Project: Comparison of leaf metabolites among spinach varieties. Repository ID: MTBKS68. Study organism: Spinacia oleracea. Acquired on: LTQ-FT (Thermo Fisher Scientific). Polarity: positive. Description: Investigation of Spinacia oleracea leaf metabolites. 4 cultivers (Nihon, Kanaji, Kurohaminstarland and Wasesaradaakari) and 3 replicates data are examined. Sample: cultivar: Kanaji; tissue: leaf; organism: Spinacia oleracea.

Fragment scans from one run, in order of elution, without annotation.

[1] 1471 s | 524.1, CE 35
348.0	999
347.1	462

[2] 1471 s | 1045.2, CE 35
1027.6	999

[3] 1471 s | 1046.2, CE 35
1028.3	999
870.1	486
817.5	260
762.5	169

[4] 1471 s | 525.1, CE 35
349.1	999
348.1	574
347.1	537

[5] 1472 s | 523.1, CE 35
347.1	999

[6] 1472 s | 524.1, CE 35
348.1	999
347.1	431

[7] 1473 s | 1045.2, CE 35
984.1	999
945.1	932
488.9	544
495.3	459
700.3	377
957.4	377
585.3	330
363.4	292

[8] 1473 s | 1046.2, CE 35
580.3	999
590.3	731
800.3	727
821.3	638
781.3	485

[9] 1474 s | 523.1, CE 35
347.0	999

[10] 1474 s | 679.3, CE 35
522.1	999
647.2	998
643.1	579
464.3	198
629.2	146
490.2	135
661.0	125
611.2	116
507.9	97
603.1	53
371.3	45
401.2	43
526.0	42
514.2	40
619.1	39

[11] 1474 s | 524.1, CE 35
347.1	999
348.1	960

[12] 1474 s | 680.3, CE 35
648.1	999
523.2	664
644.1	501
522.3	242
630.3	160
491.1	134
465.2	131
662.1	102
464.3	73
612.3	71
509.1	70
490.1	50
604.2	45
620.2	42
402.2	33

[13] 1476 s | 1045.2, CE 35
1027.1	999
488.9	194
635.2	155
542.0	139
778.1	86
1019.6	62
765.2	59
598.4	58

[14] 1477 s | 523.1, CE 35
347.1	999

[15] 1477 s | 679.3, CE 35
522.1	999
647.2	995
643.1	560
629.1	177
464.2	172
490.1	171
661.1	120
508.1	82
611.2	76
401.1	44
603.1	40
619.2	39
371.1	34
315.2	32
514.1	31

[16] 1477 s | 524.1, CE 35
348.1	999
347.1	435

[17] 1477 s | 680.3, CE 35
648.1	999
523.1	724
644.1	511
522.2	272
630.1	189
491.1	151
465.3	145
662.1	108
509.0	83
612.2	80
490.1	52
464.2	49
604.2	45
620.2	35

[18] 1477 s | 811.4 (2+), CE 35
737.1	999
680.3	483
788.5	192
1165.5	184
666.4	166
736.3	164
680.9	136
722.8	135
1164.5	76
793.6	70
1066.5	63
1166.5	58
728.0	55
1222.5	54
723.5	50
995.6	40
1221.7	32

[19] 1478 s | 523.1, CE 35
347.0	999

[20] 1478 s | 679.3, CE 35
647.1	999
522.2	973
643.1	553
464.2	175
490.2	173
629.1	170
661.1	119
611.1	101
508.2	52
401.2	50
603.2	42
315.3	35
619.1	34
371.2	34

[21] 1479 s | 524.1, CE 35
348.1	999
347.1	597

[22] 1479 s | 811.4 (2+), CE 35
736.9	999
680.4	515
788.5	242
1165.5	168
666.1	108
793.7	95
722.7	83
1222.6	73
1166.6	59
1066.4	58
737.9	57
1164.5	49
666.9	43
723.5	40
1065.4	36
681.4	34
727.6	33

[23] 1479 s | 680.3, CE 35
648.2	999
523.2	953
644.1	614
522.2	248
465.2	194
630.2	176
662.0	147
491.2	132
647.5	99
612.2	78
509.1	75
604.1	74
490.2	65
620.2	43
401.1	42
527.1	38
402.2	34
663.2	34

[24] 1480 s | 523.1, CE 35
347.1	999

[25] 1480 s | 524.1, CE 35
348.1	999
347.1	817

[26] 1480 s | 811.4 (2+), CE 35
736.7	999
680.2	507
737.4	296
1165.5	203
788.6	199
680.9	169
722.9	152
666.2	138
793.6	105
1222.5	83
1164.5	80
1066.5	65
666.9	50
728.4	43
1065.5	41
1166.5	39

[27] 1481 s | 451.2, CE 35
191.1	999
209.1	983
133.2	742
433.1	395
435.0	349
428.8	250
419.4	213
208.5	208
439.7	172
407.4	167
442.0	157
429.6	150
437.7	143
427.8	137
344.6	128
363.4	120
137.2	113
362.1	103
193.2	94
356.7	88
245.1	75
229.4	72
370.5	69
136.1	66
149.1	60
305.5	58
280.2	58
392.2	52
434.1	47
408.5	42
283.0	41
221.1	39
131.1	38
403.2	37
319.9	37
366.2	36

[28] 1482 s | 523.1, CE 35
347.1	999

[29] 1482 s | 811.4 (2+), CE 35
736.8	999
680.2	543
737.6	361
788.4	271
1165.5	234
666.4	196
722.8	164
793.7	135
680.8	131
1222.5	89
1166.5	84
1066.4	78
1164.5	76
995.4	56
1065.4	54
728.0	54
308.2	42
723.6	35
802.2	35

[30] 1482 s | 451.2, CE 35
209.0	999
191.1	707
433.1	683
133.3	673
442.3	257
405.3	235
173.3	171
137.4	165
245.2	138
390.9	132
436.1	132
420.9	127
149.2	114
229.2	112
434.4	108
418.5	105
438.1	93
370.8	92
406.9	90
304.3	81
364.7	77
391.7	77
288.9	77
388.9	76
230.1	74
387.5	73
289.5	72
331.1	66
203.1	59
227.1	59
263.3	58
353.1	56
131.3	56
437.1	54
159.3	53
194.3	53

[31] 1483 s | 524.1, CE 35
347.1	999
348.1	955

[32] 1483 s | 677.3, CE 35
522.2	999
659.2	515
645.2	447
627.1	386
649.3	181
520.1	149
530.2	132
640.8	120
669.7	108
464.4	86
512.3	81
564.1	81
429.2	80
455.2	78
475.9	73
549.2	70
661.4	67
659.9	66
501.1	65
507.7	64
633.2	54
371.2	48
447.9	45
299.2	45
369.1	45
366.0	44
355.2	43
517.6	40
347.1	36
553.2	36
430.9	35
468.2	33
489.2	33
233.1	31
490.1	30

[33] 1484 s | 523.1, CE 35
347.1	999

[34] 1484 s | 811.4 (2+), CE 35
737.0	999
680.1	701
736.3	435
788.2	238
1165.4	189
1164.5	183
666.1	180
723.1	160
681.0	121
793.3	83
794.0	83
722.4	82
1065.5	82
1222.6	76
1221.5	73
1066.5	67
728.0	58
788.9	49
1166.5	48
994.4	42
667.0	37
995.4	34
801.6	31

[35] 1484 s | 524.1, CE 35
348.1	999
347.1	383

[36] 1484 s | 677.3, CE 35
659.0	999
522.3	939
645.2	845
659.9	688
627.1	584
623.5	405
647.8	393
633.8	368
587.7	339
560.4	306
464.1	244
661.3	222
507.9	180
520.2	177
530.0	167
554.3	145
433.8	123
538.1	116
480.6	110
468.9	107
650.8	94
429.2	93
325.3	93
505.0	86
633.1	76
342.2	67
563.1	66
512.2	62
597.4	61
242.0	57
643.2	56
628.3	54
488.1	52
381.2	43
403.0	41
346.2	38

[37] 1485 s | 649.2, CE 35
437.0	999
261.3	794
631.1	645
455.0	611
291.4	494
635.6	439
473.2	425
625.7	406
333.2	385
267.0	347
249.1	280
443.3	275
425.5	207
191.2	206
553.1	199
565.6	198
314.9	190
605.4	190
418.8	189
562.9	180
617.1	176
592.6	163
235.1	144
494.1	143
453.2	140
499.8	136
551.6	132
209.5	121
455.7	116
257.3	110
232.3	104
305.2	97
568.8	93
330.0	87
195.2	81
463.3	74

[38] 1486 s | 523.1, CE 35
347.1	999

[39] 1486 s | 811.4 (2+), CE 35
736.9	999
680.3	509
788.4	223
1165.5	155
722.7	113
666.2	109
793.5	105
1222.5	73
1066.5	56
1164.4	55
723.5	51
1166.5	49
667.0	38
1065.5	36
995.5	35
1221.6	32
794.6	31
737.9	30

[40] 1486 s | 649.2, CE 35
437.2	999
261.2	850
455.2	761
249.1	457
631.1	423
567.0	386
473.2	342
419.0	336
617.0	321
585.2	295
291.2	234
553.1	191
225.3	186
612.7	170
296.9	151
235.4	151
619.9	149
267.3	148
587.2	146
191.2	135
421.0	134
508.2	120
315.2	111
219.4	111
538.2	106
515.2	102
475.4	99
257.4	98
501.3	87
209.0	84
575.4	82
442.8	81
393.1	80
376.9	80
568.1	71
570.2	70
